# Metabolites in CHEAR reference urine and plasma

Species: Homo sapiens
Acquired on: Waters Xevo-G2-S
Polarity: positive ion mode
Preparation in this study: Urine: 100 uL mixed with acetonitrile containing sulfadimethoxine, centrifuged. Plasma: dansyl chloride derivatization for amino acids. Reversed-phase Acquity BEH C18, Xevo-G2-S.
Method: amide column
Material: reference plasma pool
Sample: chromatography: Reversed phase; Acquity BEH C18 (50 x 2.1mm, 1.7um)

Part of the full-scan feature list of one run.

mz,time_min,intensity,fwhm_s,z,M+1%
514.367,1.15,3.2e2,19,-,-
714.121,1.17,1.6e3,10,-,-
698.997,1.17,1.4e3,14,-,-
523.413,1.17,1.3e3,22,1,51
813.110,1.17,1.2e3,12,-,-
814.132,1.17,9.7e2,5,-,-
634.411,1.17,8.6e2,8,-,-
184.981,1.17,6.3e2,8,-,-
532.361,1.17,5.8e2,20,-,-
299.033,1.17,5.2e2,16,-,-
402.947,1.17,4.8e2,16,-,-
759.041,1.17,4.8e2,14,-,-
727.465,1.17,3.8e2,13,-,-
149.936,1.17,3.6e2,4,-,-
591.465,1.17,3.5e2,7,-,-
474.289,1.17,3.4e2,11,-,-
451.324,1.17,3.4e2,10,-,-
523.442,1.17,3.1e2,7,-,-
337.200,1.17,2.9e2,6,-,-
771.132,1.19,1.4e3,29,-,-
769.105,1.19,1.4e3,12,-,-
546.420,1.19,1.4e3,9,-,-
472.342,1.19,1.0e3,19,-,-
500.404,1.19,1.0e3,8,-,-
758.095,1.19,8.0e2,9,-,-
614.488,1.19,6.0e2,11,-,-
147.934,1.19,5.7e2,11,-,-
824.253,1.19,4.8e2,8,-,-
556.365,1.19,4.6e2,7,-,-
486.320,1.19,4.3e2,11,-,-
388.276,1.19,4.2e2,10,-,-
812.157,1.19,3.9e2,12,-,-
482.274,1.19,3.6e2,9,-,-
362.962,1.20,1.4e3,10,-,-
715.062,1.20,1.3e3,16,-,-
502.367,1.20,1.1e3,11,-,-
514.413,1.20,1.1e3,10,-,-
678.440,1.20,9.2e2,9,-,-
418.065,1.20,8.6e2,35,-,-
530.371,1.20,6.4e2,18,-,-
702.010,1.20,5.3e2,7,-,-
638.657,1.20,5.1e2,39,-,-
659.064,1.20,5.0e2,21,-,-
610.631,1.20,4.7e2,10,-,-
737.542,1.20,4.6e2,13,-,-
816.647,1.20,3.9e2,9,-,-
702.977,1.20,2.9e2,6,-,-
813.141,1.22,1.6e3,16,-,-
242.294,1.22,9.9e2,9,-,-
546.371,1.22,8.6e2,12,-,-
353.135,1.22,6.7e2,5,-,-
471.076,1.22,6.1e2,7,-,-
470.381,1.22,5.5e2,10,-,-
656.387,1.22,5.2e2,10,-,-
520.317,1.22,4.4e2,14,-,-
812.117,1.22,4.1e2,6,-,-
514.429,1.22,3.8e2,9,-,-
414.279,1.22,3.8e2,8,-,-
409.163,1.22,3.6e2,7,-,-
554.462,1.22,3.6e2,6,-,-
767.495,1.22,3.4e2,6,-,-
388.249,1.24,1.6e3,6,1,25
811.127,1.24,9.6e2,9,-,-
690.518,1.24,8.1e2,8,-,-
524.324,1.24,8.0e2,25,-,-
362.991,1.24,7.9e2,12,-,-
592.375,1.24,7.2e2,10,-,-
810.576,1.24,6.8e2,18,-,-
184.990,1.24,6.2e2,8,-,-
526.357,1.24,5.0e2,9,-,-
475.103,1.24,4.5e2,10,-,-
453.202,1.24,4.5e2,6,-,-
484.377,1.24,3.6e2,10,-,-
416.270,1.24,3.1e2,6,-,-
502.385,1.25,9.6e2,10,-,-
353.111,1.25,6.5e2,5,-,-
246.110,1.25,6.4e2,12,-,-
591.400,1.25,5.5e2,12,-,-
996.716,1.25,4.5e2,25,-,-
526.412,1.25,4.5e2,10,-,-
550.635,1.25,4.2e2,9,-,-
846.578,1.25,3.1e2,13,-,-
755.129,1.25,2.6e2,8,-,-
523.399,1.28,8.3e2,7,-,-
646.487,1.28,7.9e2,26,-,-
472.116,1.28,7.7e2,17,-,-
558.420,1.28,7.2e2,5,-,-
722.464,1.28,7.1e2,13,-,-
504.308,1.28,6.3e2,8,-,-
636.458,1.28,4.8e2,12,-,-
502.400,1.28,4.3e2,8,-,-
305.160,1.28,4.1e2,6,-,-
362.004,1.28,3.9e2,7,-,-
757.100,1.29,1.1e3,5,-,-
655.392,1.29,9.8e2,18,-,-
591.443,1.29,9.4e2,10,-,-
659.008,1.29,8.9e2,4,-,-
414.309,1.29,8.7e2,10,-,-
472.105,1.29,8.1e2,17,-,-
759.078,1.29,7.2e2,21,-,-
